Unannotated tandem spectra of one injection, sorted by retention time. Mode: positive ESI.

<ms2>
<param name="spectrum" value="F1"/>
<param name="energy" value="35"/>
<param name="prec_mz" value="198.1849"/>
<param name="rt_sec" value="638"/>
<Mz>107.1461 80.9917 121.1570 180.0626 114.1443 111.0910 93.0677 163.1648 180.9805 104.9511 139.1490 157.0034 105.9364 81.8694 124.0479 84.0968 102.0111 64.9119 170.1252 153.1903 154.0209 136.0798</Mz>
<rel_int>1000 860 810 794 732 702 605 344 212 107 106 97 77 76 68 57 56 48 47 43 42 22</rel_int>
</ms2>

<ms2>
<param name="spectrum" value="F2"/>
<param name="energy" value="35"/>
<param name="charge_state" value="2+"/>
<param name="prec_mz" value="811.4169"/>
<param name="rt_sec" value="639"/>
<Mz>736.8945 680.2585 788.3413 723.0198 1165.4832 666.4910 680.8752 793.6260 789.0380 1222.5637 1164.5156 1066.4927 1166.6056 802.0531 728.1426 794.4015 737.9360 665.7574 1221.5479 681.4944 995.5564 1065.4705 538.2120 1223.5776 1067.5780</Mz>
<rel_int>1000 481 133 120 112 111 103 91 87 81 69 61 51 46 45 43 39 39 39 33 29 27 25 25 21</rel_int>
</ms2>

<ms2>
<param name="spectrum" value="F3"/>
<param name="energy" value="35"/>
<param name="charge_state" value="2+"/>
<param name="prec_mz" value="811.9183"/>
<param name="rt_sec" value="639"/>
<Mz>737.4951 680.7901 736.7414 788.8204 666.6994 1166.6204 1165.6136 794.2038 723.3890 789.5307 1223.5493 679.8401 722.6191 1222.6318 1067.5090 724.1520 728.7013 1164.5110 995.4861 1066.4569 1167.6504 1065.3945 802.6379 738.4533 996.4539 681.9395 727.8406 794.9993</Mz>
<rel_int>1000 658 379 178 172 142 126 108 104 78 77 75 64 58 53 48 46 45 45 38 34 34 34 31 30 27 27 23</rel_int>
</ms2>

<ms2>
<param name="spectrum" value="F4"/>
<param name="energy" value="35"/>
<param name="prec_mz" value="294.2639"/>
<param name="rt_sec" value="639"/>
<Mz>249.0778 173.1216</Mz>
<rel_int>1000 38</rel_int>
</ms2>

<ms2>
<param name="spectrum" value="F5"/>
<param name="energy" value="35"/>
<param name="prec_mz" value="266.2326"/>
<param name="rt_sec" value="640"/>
<Mz>238.0790 202.1185 248.1469 249.1875 165.9591 119.1565 223.1299 174.1057 138.1315 166.9845 239.1422 218.9868 220.2445 203.0744</Mz>
<rel_int>1000 544 133 128 118 81 74 70 56 46 27 26 25 23</rel_int>
</ms2>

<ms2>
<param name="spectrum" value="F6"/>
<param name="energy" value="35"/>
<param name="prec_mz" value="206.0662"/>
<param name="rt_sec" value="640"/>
<Mz>188.0110 160.1477 102.0418</Mz>
<rel_int>1000 131 79</rel_int>
</ms2>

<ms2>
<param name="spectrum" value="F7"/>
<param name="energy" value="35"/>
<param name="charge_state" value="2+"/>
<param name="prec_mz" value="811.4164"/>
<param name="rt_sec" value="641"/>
<Mz>736.7360 680.2321 737.3848 788.5065 666.4725 681.0258 1165.5383 722.7945 1164.5317 1222.5649 793.5971 1066.4813 1166.5868 1065.4159 727.8873 723.4797 995.4771 1223.6213 738.0765 1067.5732 994.5342 1221.5381 1359.6726 555.3390 671.6716 802.0715 456.2798</Mz>
<rel_int>1000 531 417 234 193 177 168 134 102 91 76 73 54 51 47 40 37 30 29 29 29 29 27 25 25 25 21</rel_int>
</ms2>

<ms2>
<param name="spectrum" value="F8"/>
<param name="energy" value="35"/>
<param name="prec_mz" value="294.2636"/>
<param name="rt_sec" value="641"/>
<Mz>249.0424 173.0944</Mz>
<rel_int>1000 26</rel_int>
</ms2>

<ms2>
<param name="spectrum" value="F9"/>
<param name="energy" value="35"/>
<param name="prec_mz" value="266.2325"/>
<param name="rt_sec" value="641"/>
<Mz>238.0583 202.0242 166.0365 249.1677 167.1383 248.1572 251.1457 239.1646 174.1245 220.1085 203.0695 257.7095 196.1434 221.0368 200.9253 206.0018 235.0605</Mz>
<rel_int>1000 413 179 138 107 101 60 55 44 42 36 32 30 29 25 23 20</rel_int>
</ms2>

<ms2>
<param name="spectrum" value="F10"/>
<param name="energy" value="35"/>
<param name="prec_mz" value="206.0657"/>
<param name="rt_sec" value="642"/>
<Mz>188.0826 160.1728 102.0774</Mz>
<rel_int>1000 143 73</rel_int>
</ms2>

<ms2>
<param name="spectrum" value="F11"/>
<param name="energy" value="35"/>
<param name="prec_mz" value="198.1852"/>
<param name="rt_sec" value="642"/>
<Mz>97.1207 121.1456 93.1197 180.1750 111.1331 86.1159 128.1375 67.0329 156.1583 139.1510 109.0985 110.1436 142.1661 181.2192 152.1475 138.0845 85.0835 154.0577 137.1038 170.0804 91.0862 153.0619 130.1062 155.1216 105.1065 112.1047</Mz>
<rel_int>1000 788 586 570 423 246 246 221 171 137 127 118 109 93 92 81 78 50 48 47 40 27 26 25 24 24</rel_int>
</ms2>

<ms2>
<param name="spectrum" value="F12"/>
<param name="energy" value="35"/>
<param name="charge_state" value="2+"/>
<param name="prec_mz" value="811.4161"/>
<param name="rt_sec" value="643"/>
<Mz>736.7781 680.3127 737.4579 1165.5957 722.7856 788.3493 681.1118 666.2753 1222.4595 793.6519 1066.4655 1164.5691 1166.5648 723.6575 728.5748 789.1283 667.0011 995.4645 1065.4856 802.1328 727.6642 1223.5518 794.5302 439.1720 308.3371 456.2393 1221.5496 1067.3729</Mz>
<rel_int>1000 582 343 194 172 171 155 120 105 97 89 82 75 70 58 50 47 44 41 31 31 31 26 25 24 22 22 21</rel_int>
</ms2>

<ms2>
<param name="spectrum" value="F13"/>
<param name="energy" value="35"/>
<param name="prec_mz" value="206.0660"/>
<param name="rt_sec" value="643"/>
<Mz>188.0489 160.0904 102.1451</Mz>
<rel_int>1000 128 68</rel_int>
</ms2>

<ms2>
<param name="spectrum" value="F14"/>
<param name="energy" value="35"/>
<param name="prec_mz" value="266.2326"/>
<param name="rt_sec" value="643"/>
<Mz>238.0256 201.9359 248.0934 165.9359 174.1648 195.1052 203.0809 251.1282 223.1486 249.1646 167.2072 209.8931 224.7592 192.1299</Mz>
<rel_int>1000 569 101 77 76 58 52 49 48 42 36 35 30 24</rel_int>
</ms2>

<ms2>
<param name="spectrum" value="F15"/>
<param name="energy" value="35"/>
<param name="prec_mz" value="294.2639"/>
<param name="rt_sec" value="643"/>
<Mz>249.0630 173.1403</Mz>
<rel_int>1000 24</rel_int>
</ms2>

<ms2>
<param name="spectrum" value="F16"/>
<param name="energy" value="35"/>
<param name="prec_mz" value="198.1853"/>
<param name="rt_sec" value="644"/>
<Mz>83.0430 97.0771 111.0229 81.1076 180.1767 100.0209 79.1127 163.2035 152.1813 135.1669 105.0460 154.1288 138.1446 106.1438 84.0940 130.1018 157.0233 155.1261 119.1386</Mz>
<rel_int>1000 952 469 457 428 393 181 166 125 99 85 85 60 39 38 30 28 27 21</rel_int>
</ms2>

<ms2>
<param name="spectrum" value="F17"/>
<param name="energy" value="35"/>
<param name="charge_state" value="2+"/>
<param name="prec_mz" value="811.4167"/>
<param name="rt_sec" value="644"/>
<Mz>736.9329 680.2748 788.5153 1165.4902 680.9968 666.2106 722.7836 1164.4363 1222.5311 1066.4679 794.1407 1166.5627 723.4679 737.8995 1065.4855 666.9094 801.9470 728.4681 995.5330 1221.6581 727.7750 793.4232 1067.5254 538.4122</Mz>
<rel_int>1000 400 191 175 144 105 87 79 72 70 61 52 46 37 35 34 34 32 32 29 28 24 22 21</rel_int>
</ms2>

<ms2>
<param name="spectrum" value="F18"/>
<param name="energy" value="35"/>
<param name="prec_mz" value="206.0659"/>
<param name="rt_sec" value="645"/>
<Mz>188.0226 160.1752 102.1551</Mz>
<rel_int>1000 128 67</rel_int>
</ms2>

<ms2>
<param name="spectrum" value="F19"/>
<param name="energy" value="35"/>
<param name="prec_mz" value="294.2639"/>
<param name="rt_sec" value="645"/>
<Mz>249.0425 173.1180</Mz>
<rel_int>1000 25</rel_int>
</ms2>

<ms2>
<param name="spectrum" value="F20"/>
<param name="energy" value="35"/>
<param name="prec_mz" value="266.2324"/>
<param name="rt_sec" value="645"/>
<Mz>237.9321 202.0862 249.1778 166.1659 248.2904 195.1548 251.0037 238.9132 203.1026 174.0413 249.8898 167.1339 225.2665 223.0566 190.8772 119.0856 174.9242 138.0617 194.2217 236.2274 242.8394 230.1127 221.1042</Mz>
<rel_int>1000 514 97 87 84 72 63 63 62 58 45 43 43 34 32 28 26 25 24 23 23 22 20</rel_int>
</ms2>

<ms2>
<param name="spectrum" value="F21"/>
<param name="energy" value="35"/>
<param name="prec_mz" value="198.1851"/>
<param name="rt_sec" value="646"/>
<Mz>121.1297 69.0497 81.0996 180.1133 163.2044 86.0584 139.1471 189.1400 123.1228 154.1171 142.0644 152.0807 124.0450 85.0267 181.0369 99.1086 174.8815 130.1628 183.0977 140.1695</Mz>
<rel_int>1000 965 780 670 383 373 195 137 135 125 118 105 92 91 74 65 36 32 25 22</rel_int>
</ms2>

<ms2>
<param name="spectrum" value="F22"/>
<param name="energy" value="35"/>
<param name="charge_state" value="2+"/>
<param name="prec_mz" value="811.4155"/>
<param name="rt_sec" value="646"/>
<Mz>736.7773 680.2374 737.4827 788.4334 681.0272 1165.6002 666.1974 723.0231 1164.5542 793.7058 1066.4810 802.1341 1222.5518 1166.5264 789.1009 794.5202 1065.3639 1221.4747 722.3731 728.4484 666.9790 995.6094 308.2761 1223.5754 439.1967 994.5453 671.6750 1067.4720</Mz>
<rel_int>1000 537 413 186 174 171 167 162 120 115 86 78 75 60 47 43 43 42 36 35 34 33 32 28 24 22 22 21</rel_int>
</ms2>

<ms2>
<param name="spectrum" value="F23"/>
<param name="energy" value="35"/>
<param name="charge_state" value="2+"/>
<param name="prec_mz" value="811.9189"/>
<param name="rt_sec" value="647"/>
<Mz>737.5075 680.9599 736.7801 680.2306 788.8257 666.6160 1166.5159 793.9830 1165.5524 723.4813 1223.4600 789.4852 1164.5588 722.7675 1067.4756 1066.4368 728.6826 802.4695 1222.4912 1167.5981 738.4439 1065.5448 682.0754 308.2991 795.0010 996.5049 667.5905 671.4026</Mz>
<rel_int>1000 533 481 302 219 191 183 145 131 108 85 80 78 69 65 64 58 57 54 50 47 41 37 37 36 35 33 29</rel_int>
</ms2>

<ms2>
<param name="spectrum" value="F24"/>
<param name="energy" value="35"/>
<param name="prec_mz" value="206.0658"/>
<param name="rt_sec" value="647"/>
<Mz>188.0213 160.0860 102.0860</Mz>
<rel_int>1000 133 74</rel_int>
</ms2>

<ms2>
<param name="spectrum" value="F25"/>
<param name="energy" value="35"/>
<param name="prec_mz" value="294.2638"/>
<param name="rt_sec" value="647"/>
<Mz>249.0452 173.1024</Mz>
<rel_int>1000 33</rel_int>
</ms2>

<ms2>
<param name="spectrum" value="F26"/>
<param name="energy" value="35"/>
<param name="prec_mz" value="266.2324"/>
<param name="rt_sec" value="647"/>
<Mz>238.0325 202.0912 248.9943 166.1278 195.1196 239.0613 248.2149 167.1570 210.1560 203.1725 222.0440 174.0728 251.0663 220.1225 182.1669 220.9724 138.0653 119.1540 224.1842</Mz>
<rel_int>1000 523 146 115 88 82 74 69 68 66 65 63 51 49 48 42 41 35 31</rel_int>
</ms2>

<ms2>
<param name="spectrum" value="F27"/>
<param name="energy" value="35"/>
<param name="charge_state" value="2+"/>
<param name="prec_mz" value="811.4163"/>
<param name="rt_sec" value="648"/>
<Mz>736.7640 680.2667 737.4859 1165.5056 680.9107 788.5013 666.4539 722.8395 1066.4462 1166.5359 793.3354 794.1064 1222.5778 1164.5503 723.4711 1065.5166 802.0364 728.0436 681.5829 456.2803 1221.6127 789.3282 995.5583 1223.4519 308.3523</Mz>
<rel_int>1000 528 406 197 167 158 127 124 88 86 84 82 82 78 66 58 57 54 45 41 33 32 32 26 26</rel_int>
</ms2>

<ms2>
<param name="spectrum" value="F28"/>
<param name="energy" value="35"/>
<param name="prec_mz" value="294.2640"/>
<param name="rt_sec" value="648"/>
<Mz>249.0212 173.0379</Mz>
<rel_int>1000 28</rel_int>
</ms2>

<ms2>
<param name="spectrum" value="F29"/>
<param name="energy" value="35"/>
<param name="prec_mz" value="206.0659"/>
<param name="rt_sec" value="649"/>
<Mz>188.0946 160.0918</Mz>
<rel_int>1000 129</rel_int>
</ms2>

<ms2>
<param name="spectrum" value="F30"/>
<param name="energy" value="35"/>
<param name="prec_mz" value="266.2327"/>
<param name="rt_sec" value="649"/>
<Mz>238.0506 201.9876 249.0367 166.0610 174.1294 239.0902 138.0925 167.1014 251.0560 230.1994 223.0916 248.2274 119.0864 232.2708 242.8598 221.9928 195.0893 244.1956</Mz>
<rel_int>1000 670 121 112 84 67 56 54 53 45 43 41 35 31 30 26 26 26</rel_int>
</ms2>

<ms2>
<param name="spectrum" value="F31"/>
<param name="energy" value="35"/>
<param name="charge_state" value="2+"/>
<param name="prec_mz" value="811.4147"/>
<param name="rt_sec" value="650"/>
<Mz>736.7647 680.2457 737.4885 788.4731 1165.5526 680.9985 666.2276 722.8687 1164.6252 1222.5708 1166.5046 793.7141 1066.4747 723.5566 1065.4667 666.9291 727.7857 728.5979 1221.6274 995.4512 994.5333 658.0061 308.1876 1223.5581 1067.5049 794.3644 793.0772</Mz>
<rel_int>1000 517 291 222 183 173 135 115 93 74 69 67 67 46 44 40 36 36 32 30 26 24 24 24 23 23 22</rel_int>
</ms2>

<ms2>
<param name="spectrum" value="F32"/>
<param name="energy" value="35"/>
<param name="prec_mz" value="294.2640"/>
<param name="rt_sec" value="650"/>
<Mz>249.1508 173.1315</Mz>
<rel_int>1000 35</rel_int>
</ms2>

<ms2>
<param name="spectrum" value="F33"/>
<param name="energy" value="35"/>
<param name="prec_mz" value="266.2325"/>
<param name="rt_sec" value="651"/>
<Mz>238.0050 202.0462 248.1586 174.0015 249.1346 230.0719 166.0589 238.8246 221.0667 167.1060 220.2702</Mz>
<rel_int>1000 384 88 65 60 56 40 35 33 27 21</rel_int>
</ms2>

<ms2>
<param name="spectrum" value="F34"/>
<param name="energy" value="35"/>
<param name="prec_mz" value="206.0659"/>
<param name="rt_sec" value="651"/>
<Mz>188.0641 160.1045 102.0900</Mz>
<rel_int>1000 147 76</rel_int>
</ms2>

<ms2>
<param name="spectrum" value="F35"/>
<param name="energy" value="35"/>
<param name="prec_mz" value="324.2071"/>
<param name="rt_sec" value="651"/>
<Mz>268.1718 212.1772</Mz>
<rel_int>1000 34</rel_int>
</ms2>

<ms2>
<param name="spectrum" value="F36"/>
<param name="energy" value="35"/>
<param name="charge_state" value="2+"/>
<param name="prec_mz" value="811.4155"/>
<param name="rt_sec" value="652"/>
<Mz>736.9917 680.2086 788.6120 1165.5065 680.9763 722.9190 736.3485 666.2436 794.0561 1164.4430 1222.5710 1066.4438 1166.4869 728.0460 737.9437 793.2945 1065.3547 802.4031 308.2662 1223.4739 995.5227 1221.4867</Mz>
<rel_int>1000 359 184 180 161 128 110 105 91 91 88 76 50 50 49 43 41 30 29 27 27 24</rel_int>
</ms2>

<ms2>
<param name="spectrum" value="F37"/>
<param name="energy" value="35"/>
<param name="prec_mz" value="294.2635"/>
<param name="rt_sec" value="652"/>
<Mz>249.1027 173.1503</Mz>
<rel_int>1000 27</rel_int>
</ms2>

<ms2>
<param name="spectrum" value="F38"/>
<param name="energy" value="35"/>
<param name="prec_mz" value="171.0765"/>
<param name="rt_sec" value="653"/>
<Mz>153.0533 162.1543 150.1534 108.9563 111.0360 129.1603 99.1244 138.9991 149.0515 129.8835 115.0473 87.1121 80.9674 113.1147</Mz>
<rel_int>1000 583 513 210 121 86 81 76 59 50 50 38 28 24</rel_int>
</ms2>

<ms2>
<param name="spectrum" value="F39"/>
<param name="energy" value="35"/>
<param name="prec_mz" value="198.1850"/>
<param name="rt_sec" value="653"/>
<Mz>83.0730 97.0971 107.1456 95.1325 81.0912 111.1408 180.1511 128.1258 163.1298 67.0972 125.0564 139.1732 181.1407 138.1158 142.1609 152.1933 85.0567 82.1031 96.1147 115.9795 88.1098 188.9384 120.1261 105.0512 154.1948 106.0791 169.9491 162.1247</Mz>
<rel_int>1000 870 615 486 427 395 340 223 196 179 172 108 96 88 81 67 64 60 43 38 37 35 30 28 26 25 22 21</rel_int>
</ms2>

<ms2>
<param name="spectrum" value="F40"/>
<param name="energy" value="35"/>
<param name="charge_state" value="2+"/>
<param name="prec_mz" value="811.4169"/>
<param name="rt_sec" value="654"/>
<Mz>736.9460 680.2173 1165.5532 681.0042 666.1854 788.3560 737.9053 722.9695 1222.5449 789.1254 728.0523 793.9976 1164.6085 1066.4121 1166.5109 802.3522 793.2969 666.9595 1221.4861 1065.4893 995.3611 994.4870 671.6753</Mz>
<rel_int>1000 362 167 116 105 104 76 75 65 64 62 60 57 56 47 45 44 37 32 32 25 25 21</rel_int>
</ms2>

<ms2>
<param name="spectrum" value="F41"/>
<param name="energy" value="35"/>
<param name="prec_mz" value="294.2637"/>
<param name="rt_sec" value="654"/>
<Mz>249.0789</Mz>
<rel_int>1000</rel_int>
</ms2>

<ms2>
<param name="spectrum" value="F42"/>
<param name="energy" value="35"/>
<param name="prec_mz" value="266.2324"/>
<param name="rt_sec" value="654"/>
<Mz>238.0429 201.9739 167.1022 248.1198 166.1843 249.1740 251.1201 223.0825 136.1593 203.0163 195.1786 173.9616 235.0991 220.2188 225.0751</Mz>
<rel_int>1000 639 116 101 95 77 74 65 44 43 42 41 39 25 23</rel_int>
</ms2>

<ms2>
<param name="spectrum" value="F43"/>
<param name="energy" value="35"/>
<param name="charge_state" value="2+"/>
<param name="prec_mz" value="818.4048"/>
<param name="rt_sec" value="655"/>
<Mz>786.5677 680.0182 778.0634 736.2505 1164.5177 736.8718 1165.6545 1065.5006 1221.4803 744.4300 801.4843 994.4136 722.4338 665.8637 800.7640 688.0333 795.9992 777.4117 1222.6682 1358.4926 808.4438 472.2442 1066.5869 727.8837 1136.4775 723.0961 666.4781 571.2963</Mz>
<rel_int>1000 476 476 462 406 258 192 175 168 144 115 101 99 96 82 80 79 76 70 69 56 55 49 49 45 43 41 41</rel_int>
</ms2>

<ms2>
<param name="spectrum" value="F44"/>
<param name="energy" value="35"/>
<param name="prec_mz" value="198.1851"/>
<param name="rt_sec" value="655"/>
<Mz>83.0510 107.1106 180.1111 81.0988 69.0139 93.0422 109.0488 181.1553 86.0659 135.1779 71.0906 124.1170 138.1843 91.1253 152.1510 82.0966 154.0787 169.8418</Mz>
<rel_int>1000 675 533 494 482 428 191 179 164 131 98 85 82 65 40 37 26 25</rel_int>
</ms2>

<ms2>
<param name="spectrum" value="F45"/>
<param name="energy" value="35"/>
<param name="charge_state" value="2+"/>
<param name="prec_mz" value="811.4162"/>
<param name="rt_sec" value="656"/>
<Mz>736.7799 680.2465 737.3885 788.4844 1165.6134 722.7839 680.9670 666.2288 1164.7501 1066.5441 793.5433 738.0238 1222.5756 727.9269 794.5505 723.5162 995.4965 666.9583 1166.5813 1221.6255 1065.5034 801.9077 994.5525 1067.4718 456.1214</Mz>
<rel_int>1000 531 306 282 168 151 144 113 105 88 85 84 80 77 73 57 51 50 47 40 35 32 30 23 21</rel_int>
</ms2>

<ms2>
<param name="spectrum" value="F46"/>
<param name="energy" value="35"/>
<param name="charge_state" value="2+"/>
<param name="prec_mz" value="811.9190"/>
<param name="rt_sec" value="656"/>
<Mz>737.5194 736.7722 680.8994 680.1950 789.0009 723.5605 1166.4717 794.5309 1165.5828 666.3051 667.0697 1223.5225 1164.6255 1066.5093 1222.5930 722.8564 1067.4174 728.3514 793.8331 802.5882 995.4669 1167.4722 729.0438 1065.5398 308.3152 681.9235 996.5532 1221.3916</Mz>
<rel_int>1000 459 415 222 220 159 154 104 100 93 86 75 60 56 54 52 50 48 45 40 38 32 31 30 27 27 27 26</rel_int>
</ms2>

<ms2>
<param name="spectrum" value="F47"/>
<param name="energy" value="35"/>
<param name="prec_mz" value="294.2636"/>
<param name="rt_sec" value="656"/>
<Mz>249.0049 173.0959</Mz>
<rel_int>1000 22</rel_int>
</ms2>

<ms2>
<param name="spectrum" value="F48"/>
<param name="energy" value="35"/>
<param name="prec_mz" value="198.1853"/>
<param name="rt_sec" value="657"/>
<Mz>97.0736 180.2200 93.1238 109.1483 125.1381 163.2045 71.0644 139.1214 124.1217 181.1751 123.1596 154.0887 152.0988 85.1102 157.0553 126.0061</Mz>
<rel_int>1000 453 335 186 174 159 156 80 70 70 53 42 36 36 29 25</rel_int>
</ms2>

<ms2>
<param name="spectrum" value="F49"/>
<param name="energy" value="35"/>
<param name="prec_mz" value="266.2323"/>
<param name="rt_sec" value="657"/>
<Mz>237.9526 202.0186 195.0999 166.1006 167.1994 249.1414 248.2059 251.1030 174.1029 239.0061 220.9195 203.0231 193.8881 225.0996 145.0792 230.2319 174.9134 222.9244 250.0101</Mz>
<rel_int>1000 511 146 132 102 89 81 75 62 62 48 43 39 38 32 31 26 25 20</rel_int>
</ms2>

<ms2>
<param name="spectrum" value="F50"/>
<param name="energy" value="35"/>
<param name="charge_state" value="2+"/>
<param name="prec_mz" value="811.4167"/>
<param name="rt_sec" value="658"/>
<Mz>736.9200 680.2746 788.5265 1165.5330 681.0275 666.3018 722.8378 1222.5688 794.0436 1066.4507 1164.5073 1166.4431 802.1194 723.5251 737.9833 666.9501 1065.5045 793.3851 1221.5482 728.0184 1223.5984 994.3674 995.3823 1067.5260</Mz>
<rel_int>1000 453 203 167 101 88 84 61 61 60 58 57 53 52 51 38 38 33 32 30 29 25 25 25</rel_int>
</ms2>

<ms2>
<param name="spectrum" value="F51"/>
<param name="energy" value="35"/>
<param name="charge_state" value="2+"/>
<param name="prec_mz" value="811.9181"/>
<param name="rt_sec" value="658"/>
<Mz>737.5501 736.8870 680.9487 788.9819 680.2038 723.5532 794.1997 1166.5189 1165.6400 666.2435 666.9672 1164.6359 1222.5598 1067.4623 1223.5616 728.6385 722.7217 802.6646 1066.5034 1065.5649 1167.4751 794.9200 738.4214 1221.4968 1224.5144 682.0353 996.5369 995.4827</Mz>
<rel_int>1000 752 633 305 304 178 169 167 161 126 120 84 69 67 65 65 64 60 59 43 41 38 36 29 29 26 25 25</rel_int>
</ms2>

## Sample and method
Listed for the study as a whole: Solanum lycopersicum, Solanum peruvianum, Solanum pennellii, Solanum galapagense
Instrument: LTQ-FT (Thermo Fisher Scientific)
Sample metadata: cultivar: LA3858; tissue: fruit; organism: Solanum peruvianum
Dataset: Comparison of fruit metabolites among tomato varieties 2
